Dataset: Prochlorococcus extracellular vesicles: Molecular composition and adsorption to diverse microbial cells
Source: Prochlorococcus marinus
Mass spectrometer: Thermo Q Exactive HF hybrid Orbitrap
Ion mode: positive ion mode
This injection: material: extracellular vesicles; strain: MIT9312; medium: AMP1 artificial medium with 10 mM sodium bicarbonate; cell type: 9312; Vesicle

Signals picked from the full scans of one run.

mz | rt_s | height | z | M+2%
97.077 | 1485 | 7.9e5 | - | -
223.955 | 1488 | 6.9e5 | - | -
163.033 | 1489 | 1.0e6 | - | -
110.072 | 1490 | 1.1e6 | - | -
114.092 | 1493 | 7.9e5 | - | -
166.064 | 1493 | 2.5e6 | - | -
165.068 | 1493 | 1.7e6 | - | -
122.071 | 1493 | 1.1e6 | 1 | -
140.082 | 1493 | 9.8e5 | 1 | -
242.999 | 1493 | 9.2e5 | - | -
262.907 | 1493 | 6.3e5 | - | -
141.051 | 1494 | 1.4e6 | - | -
214.090 | 1494 | 8.9e5 | - | -
192.062 | 1494 | 6.0e5 | - | -
142.117 | 1495 | 6.7e5 | - | -
123.041 | 1496 | 5.8e6 | 1 | 14
151.035 | 1496 | 7.1e5 | 1 | 14
